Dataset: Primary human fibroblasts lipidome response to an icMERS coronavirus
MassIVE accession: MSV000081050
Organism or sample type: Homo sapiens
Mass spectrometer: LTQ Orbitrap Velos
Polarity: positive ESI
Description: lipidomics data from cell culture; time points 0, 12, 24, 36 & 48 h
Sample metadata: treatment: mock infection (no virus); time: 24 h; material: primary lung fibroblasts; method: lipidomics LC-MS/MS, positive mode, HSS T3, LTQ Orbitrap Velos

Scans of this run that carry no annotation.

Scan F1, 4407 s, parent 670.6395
220.210 14
369.408 31
370.402 97
411.423 12
523.677 12
553.745 100
555.619 25
607.854 11
610.477 14
611.220 21
614.795 13
635.219 11
652.677 68
653.549 54

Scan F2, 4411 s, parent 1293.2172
667.918 26
680.639 15
985.874 13
992.946 15
1042.003 65
1042.972 51
1060.020 17
1060.886 24
1085.155 14
1113.640 27
1206.298 26
1233.720 25
1234.518 34
1276.310 100

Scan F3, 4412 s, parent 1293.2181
666.814 16
680.654 30
876.052 14
1039.756 48
1041.992 70
1059.857 14
1189.387 14
1201.268 19
1207.647 15
1219.484 14
1233.586 18
1274.483 29
1275.291 100
1276.556 19

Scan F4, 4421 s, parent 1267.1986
439.291 40
934.112 52
1000.166 34
1082.123 32
1089.108 44
1173.166 53
1180.306 66
1194.382 32
1206.421 30
1209.254 55
1232.387 55
1233.304 32
1249.975 100
1250.698 46

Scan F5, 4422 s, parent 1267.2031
639.742 24
681.743 25
871.877 43
943.088 24
1088.552 23
1104.218 29
1106.507 26
1149.552 28
1172.304 54
1207.491 85
1222.828 29
1231.430 73
1249.340 100
1250.551 50

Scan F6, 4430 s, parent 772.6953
109.101 4
123.117 5
184.073 100
221.084 5

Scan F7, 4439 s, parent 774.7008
184.047 100
369.369 45
370.421 66
371.384 41
372.205 4
390.394 8
714.707 7
716.705 4
729.862 3
740.045 3
746.151 5
756.120 4
757.080 29
757.912 33

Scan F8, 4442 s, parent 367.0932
159.097 4
241.214 3
255.266 4
307.320 7
309.043 100
331.362 3
340.136 38
348.254 4
349.383 29

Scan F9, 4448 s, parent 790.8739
183.999 56
185.044 11
409.381 5
493.548 5
519.549 7
534.807 6
547.702 5
592.800 8
605.659 27
649.666 15
730.791 9
732.713 6
773.041 42
773.972 100

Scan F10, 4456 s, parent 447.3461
85.068 21
99.037 17
141.054 77
148.978 6
289.113 100
307.206 30
429.394 4
430.938 3

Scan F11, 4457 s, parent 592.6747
592.269 13
592.974 100

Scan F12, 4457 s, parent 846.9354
296.331 6
352.394 3
520.582 2
534.598 21
535.601 6
538.593 2
562.629 3
576.645 3
590.660 39
591.664 12
594.655 4
828.927 16
829.930 9
846.936 100

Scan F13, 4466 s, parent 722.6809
91.875 22
101.899 21
112.986 25
175.836 21
184.073 100
254.287 24
277.001 23
294.001 26
485.266 28
657.404 28

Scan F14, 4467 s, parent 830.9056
184.073 100
185.077 8

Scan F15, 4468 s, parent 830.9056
184.005 70
463.449 66
518.589 7
561.558 7
689.784 52
698.803 7
771.613 19
772.643 9
782.699 7
794.928 15
796.117 16
802.891 16
812.922 100
813.927 74

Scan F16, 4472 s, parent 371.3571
136.156 55
147.055 47
162.162 61
176.089 49
234.228 55
235.249 68
244.240 100
245.198 97
259.234 95
260.297 53
274.320 39
289.282 77
353.318 83
355.169 86

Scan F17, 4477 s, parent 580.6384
562.778 100
563.785 76

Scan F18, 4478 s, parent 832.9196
125.019 6
125.896 5
184.073 100
185.079 6
185.877 5
199.234 6
296.337 5
353.980 6
371.913 5
485.055 7
629.986 6
631.275 6
761.966 7
807.320 6

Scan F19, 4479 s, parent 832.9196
183.982 13
355.158 14
356.278 7
464.544 20
535.686 20
561.564 11
575.573 11
691.817 10
772.971 11
773.760 12
774.743 20
797.981 18
814.874 61
815.911 100

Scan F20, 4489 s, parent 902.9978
169.188 4
603.707 12
867.985 3
885.031 29
886.075 100

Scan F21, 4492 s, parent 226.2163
58.078 6
100.090 29
123.084 4
141.150 18
151.174 6
152.007 5
155.099 6
166.084 92
167.158 16
184.165 16
185.010 11
198.235 16
208.177 100
209.139 27

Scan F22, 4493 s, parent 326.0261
183.161 7
211.186 6
212.171 6
240.246 5
266.090 100
267.039 48
268.202 7
282.212 5
291.258 7
294.322 8
298.299 6
307.287 24
308.240 67
309.250 14

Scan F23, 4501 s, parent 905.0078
197.205 4
225.210 5
282.341 3
549.767 4
591.988 3
603.755 10
605.537 17
623.552 5
703.749 4
845.588 8
869.948 4
886.947 29
887.995 100

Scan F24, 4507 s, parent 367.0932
104.903 84
185.186 92
208.082 90
300.895 100

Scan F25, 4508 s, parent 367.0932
307.060 7
307.906 6
309.056 100
325.346 3
340.079 38
348.244 3
349.317 32
350.345 4

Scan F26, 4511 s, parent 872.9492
184.092 8
573.690 6
575.621 11
604.925 8
636.718 31
687.680 6
744.502 7
813.541 36
814.694 29
826.856 8
836.814 5
838.121 20
854.888 54
855.995 100

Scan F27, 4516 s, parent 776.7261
184.073 100
185.077 13
186.078 5
300.329 3
385.273 9
529.349 3
579.009 3
652.604 9

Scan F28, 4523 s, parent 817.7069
125.000 5
184.073 100
185.077 17
186.078 6

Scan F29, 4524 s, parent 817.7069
184.037 100
185.027 18
186.052 8
799.871 28

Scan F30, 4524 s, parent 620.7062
619.693 18
620.487 1
620.705 100
620.890 1
620.928 1
620.969 1

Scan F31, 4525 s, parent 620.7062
602.728 96
603.575 100

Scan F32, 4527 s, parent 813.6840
184.002 100
753.696 5
795.808 47
796.926 5

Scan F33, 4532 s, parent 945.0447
636.826 6
885.444 4
887.052 3
910.106 3
926.240 4
927.095 26
928.115 100

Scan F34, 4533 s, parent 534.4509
235.007 6
281.178 7
431.442 6
439.377 16
447.343 7
458.366 7
461.486 6
471.294 7
474.362 21
475.424 8
476.222 21
498.511 8
516.618 100
517.439 60

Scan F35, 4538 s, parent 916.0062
561.795 4
608.904 13
609.862 5
634.622 4
649.110 4
651.548 5
824.058 5
831.873 4
857.749 14
858.702 11
881.253 10
882.059 8
898.826 39
900.012 100

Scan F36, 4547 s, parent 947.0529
340.386 4
590.718 19
591.712 15
592.737 11
593.779 12
647.938 11
649.668 5
675.783 7
860.832 4
861.778 5
886.912 6
911.846 6
928.938 19
930.043 100

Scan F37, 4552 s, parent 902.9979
590.790 30
591.766 13
603.649 10
646.950 12
647.925 10
885.109 60
886.180 100

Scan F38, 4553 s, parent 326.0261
123.119 4
251.279 6
265.951 100
266.971 37
268.224 4
269.283 4
273.265 4
277.258 4
281.250 6
284.138 8
290.273 6
307.308 23
308.271 71
309.201 45

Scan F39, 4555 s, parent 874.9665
125.000 3
184.073 64
198.025 3
291.152 2
314.798 2
575.503 3
586.555 2
659.164 3
814.017 2
826.341 3
856.949 5
857.980 3
860.925 3
874.969 100

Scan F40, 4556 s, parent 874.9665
184.087 27
563.843 11
575.727 23
591.678 10
603.666 16
619.859 8
689.765 20
801.595 9
814.641 20
815.828 72
816.828 20
840.327 14
856.886 66
858.021 100

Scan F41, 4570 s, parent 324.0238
222.977 19
264.003 41
264.987 100

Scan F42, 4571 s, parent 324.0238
84.110 5
111.077 10
240.301 7
264.015 98
265.107 58
266.066 25
278.251 18
279.223 6
288.263 14
292.329 8
296.238 10
305.337 51
306.331 100
307.303 47

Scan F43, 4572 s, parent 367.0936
109.083 51
109.101 73
123.118 65
196.062 54
203.176 49
225.938 47
268.950 63
315.317 45
331.272 68
337.416 49
337.832 49
349.309 100

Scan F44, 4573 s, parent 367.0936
201.228 4
215.197 3
285.330 4
307.034 11
308.184 9
309.073 100
311.375 5
324.393 5
325.298 4
331.367 7
340.138 49
349.314 40
350.360 8

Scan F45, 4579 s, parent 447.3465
85.057 23
99.047 18
141.030 79
148.973 6
289.163 100
307.223 35
429.408 4

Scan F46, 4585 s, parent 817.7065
184.004 100
185.035 22
186.075 6
799.926 34

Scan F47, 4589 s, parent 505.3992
270.973 4
311.260 4
378.313 4
419.468 6
429.118 10
445.405 14
447.185 19
448.267 7
461.339 5
463.783 7
477.493 4
487.417 100
488.456 29
497.293 17

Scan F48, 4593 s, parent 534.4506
147.100 7
204.204 6
450.549 7
461.546 6
473.331 6
474.406 14
475.334 7
476.450 24
488.480 6
489.731 8
498.703 7
499.464 13
516.544 100
517.391 56

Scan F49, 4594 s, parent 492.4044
255.219 7
417.380 7
432.334 19
433.350 22
434.311 20
435.978 7
446.442 8
447.422 100
449.444 9
451.402 8
474.448 60
475.498 47
483.497 11
484.430 14

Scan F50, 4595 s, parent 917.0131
285.936 6
608.977 9
632.849 5
633.608 5
733.823 9
734.790 8
739.606 6
839.721 7
857.732 34
858.808 24
877.948 4
881.955 8
898.881 60
899.930 100

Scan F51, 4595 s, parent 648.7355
647.725 38
648.421 1
648.513 1
648.736 100
648.970 1

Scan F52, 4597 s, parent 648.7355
630.741 100

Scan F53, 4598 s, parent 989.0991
211.204 6
427.450 9
522.298 5
750.871 5
817.777 10
837.937 13
876.904 10
909.202 6
915.552 5
953.183 7
953.954 8
971.954 100
972.636 10
980.705 6

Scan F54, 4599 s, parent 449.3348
141.145 60
142.137 45
143.177 18
289.266 17
290.280 60
291.263 62
308.359 18
309.227 21
361.299 13
389.309 20
391.306 22
431.393 100
432.410 20
433.303 15

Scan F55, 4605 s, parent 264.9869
132.138 4
133.142 4
221.993 14
222.977 100
223.978 76
224.979 45
247.972 5
264.986 61

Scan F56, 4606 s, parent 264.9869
132.129 100
133.145 96
135.145 9
151.168 9
165.135 17
177.122 12
205.043 14
206.118 13
207.180 11
209.204 20
223.182 20
229.093 28
246.188 26
248.082 13

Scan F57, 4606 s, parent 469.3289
93.860 2
93.884 2
93.996 2
109.101 3
143.907 2
184.073 12
199.050 2
235.281 2
235.955 3
251.860 2
329.171 11
387.662 3
469.328 100

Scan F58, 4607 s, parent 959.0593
184.074 1
214.150 1
220.900 1
247.855 1
320.707 1
364.416 1
408.239 1
646.723 11
647.720 2
650.718 1
816.183 1
941.048 4
942.054 3
959.060 100

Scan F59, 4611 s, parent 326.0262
222.994 4
223.978 6
224.979 34
266.005 43
266.989 100

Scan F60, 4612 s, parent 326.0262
183.229 6
237.258 3
262.217 3
265.069 8
266.007 100
267.008 43
268.286 10
270.206 6
280.352 4
283.214 3
291.287 7
307.272 18
308.207 53
309.245 18

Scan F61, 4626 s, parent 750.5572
184.045 100
185.078 18
361.348 18
364.288 44
387.372 20
390.345 81
392.395 31
587.446 15
604.672 16
609.648 28
626.741 68
692.594 15
732.643 87
733.618 18

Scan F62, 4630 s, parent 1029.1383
197.222 7
351.340 8
583.392 6
703.635 6
729.815 7
840.860 7
945.062 9
953.320 6
994.265 6
995.879 8
999.151 7
1009.919 10
1011.089 47
1012.233 100

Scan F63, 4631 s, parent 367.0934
93.107 34
181.023 100
209.758 39
254.760 34
309.108 37
309.134 70

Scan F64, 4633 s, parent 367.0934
307.308 10
309.104 100
321.288 3
325.398 3
331.354 6
340.117 37
348.391 5
349.300 38
350.322 4

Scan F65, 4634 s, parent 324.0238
222.976 32
264.003 40
264.987 100

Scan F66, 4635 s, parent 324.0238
137.083 9
180.115 14
226.211 8
253.266 11
263.271 7
264.127 100
265.131 65
266.192 25
267.090 8
281.015 19
288.256 14
305.362 28
306.328 82
307.290 26

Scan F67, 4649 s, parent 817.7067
183.975 100
184.969 21
186.017 8
757.626 4
799.870 26

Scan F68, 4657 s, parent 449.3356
85.073 14
141.111 31
142.125 37
289.268 23
290.182 47
291.264 43
308.277 15
309.232 20
389.356 22
391.279 37
413.451 12
419.861 14
431.413 100
432.363 30

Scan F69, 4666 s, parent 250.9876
117.070 10
123.055 13
132.030 15
133.064 16
174.999 20
181.231 10
191.122 21
195.212 11
204.953 16
208.167 19
209.159 25
215.211 27
233.165 100
234.058 13

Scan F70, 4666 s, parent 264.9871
132.138 5
133.142 4
221.992 14
222.977 100
223.978 74
224.979 38
247.973 4
264.986 66

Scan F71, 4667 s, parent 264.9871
123.092 3
133.113 100
134.096 17
149.130 5
175.196 4
181.148 9
191.041 3
205.218 14
207.069 13
219.197 6
223.177 4
247.259 59
248.131 7

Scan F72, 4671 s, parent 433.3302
85.036 52
99.114 18
127.119 54
141.092 58
149.051 28
275.174 90
289.096 100
293.132 38
320.977 72
323.013 57
373.254 21
375.245 55
415.473 43
416.440 61

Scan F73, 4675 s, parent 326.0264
182.138 3
249.248 4
265.973 100
267.114 28
268.158 6
280.218 4
290.255 6
307.226 8
308.269 26
309.083 7

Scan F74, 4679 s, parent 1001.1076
451.515 17
594.002 27
606.609 25
670.349 24
838.936 42
860.031 30
913.036 19
916.825 61
940.897 20
942.152 31
975.238 19
983.291 52
984.235 100
985.004 34

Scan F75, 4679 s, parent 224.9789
105.033 1
138.000 5
151.122 1
162.001 1
166.957 11
166.979 1
179.027 3
183.112 3
184.969 1
196.966 4
197.039 1
207.149 1
207.975 1
224.979 100

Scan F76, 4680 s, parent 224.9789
97.017 4
111.092 4
121.119 7
123.035 4
137.173 5
147.093 6
155.099 4
165.129 22
179.039 100
183.207 18
184.042 10
189.191 8
197.115 9
207.219 55

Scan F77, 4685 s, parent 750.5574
102.879 4
182.147 3
184.073 100
185.077 26
186.078 7
188.916 3
291.284 3
348.808 3
548.315 3
571.835 4
585.755 3
592.151 4
626.583 5
633.903 3

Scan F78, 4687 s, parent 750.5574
183.963 100
185.058 42
283.333 16
364.310 96
387.279 37
390.289 86
495.899 16
521.710 21
576.094 21
626.688 83
690.735 30
692.966 24
714.748 24
732.693 95

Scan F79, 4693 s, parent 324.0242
169.174 7
205.239 9
240.196 6
250.194 9
261.257 9
263.998 100
264.992 88
266.044 38
279.261 6
282.274 8
288.214 9
305.377 32
306.323 65
307.280 32

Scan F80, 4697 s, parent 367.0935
251.254 3
277.174 4
279.337 4
285.114 3
293.264 5
307.110 27
308.235 9
309.067 100
325.016 10
340.084 41
348.321 12
349.313 42
350.386 7

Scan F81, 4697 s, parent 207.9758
166.086 3
190.157 1
207.976 100

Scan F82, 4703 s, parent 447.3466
85.048 20
99.042 16
141.073 70
148.976 8
289.107 100
307.208 30
429.470 5

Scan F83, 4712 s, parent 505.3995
155.122 7
366.944 9
401.318 17
420.278 8
428.374 6
445.336 34
447.249 39
459.499 10
461.879 8
463.396 8
469.515 7
487.415 100
488.320 34
496.887 19

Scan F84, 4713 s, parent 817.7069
183.987 100
185.010 22
186.101 4
799.814 31

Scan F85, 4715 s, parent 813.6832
184.027 100
753.942 5
754.733 11
755.829 5
795.177 4
795.868 22
796.689 7

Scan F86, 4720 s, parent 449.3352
85.071 11
141.097 43
290.199 41
291.149 100
308.259 24
309.262 32
361.372 10
389.242 26
390.436 13
391.257 50
403.460 14
431.429 99
432.353 17
433.325 19

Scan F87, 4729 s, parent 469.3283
185.086 7
213.199 8
269.248 9
329.231 34
395.304 7
407.367 7
409.321 39
411.333 11
428.290 8
433.350 7
451.270 77
452.393 100
460.299 20
461.397 10

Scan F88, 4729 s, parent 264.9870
207.003 4
221.993 11
222.977 100
223.978 70
224.979 33
247.972 4
264.987 70

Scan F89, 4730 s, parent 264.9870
97.110 7
132.121 81
133.127 100
134.141 12
135.110 7
181.060 19
205.183 14
207.205 23
208.223 7
219.280 10
223.244 16
229.257 13
247.276 80
248.232 12

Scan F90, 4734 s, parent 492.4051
238.147 6
270.237 8
391.310 5
432.210 15
433.272 11
434.317 13
435.317 10
446.712 9
447.449 100
450.509 6
456.556 10
474.482 61
475.434 38
483.713 19

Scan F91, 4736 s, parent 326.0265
264.043 6
265.259 7
265.971 100
266.957 37
267.938 5
269.058 5
284.275 6
307.313 7
308.213 29
309.287 9
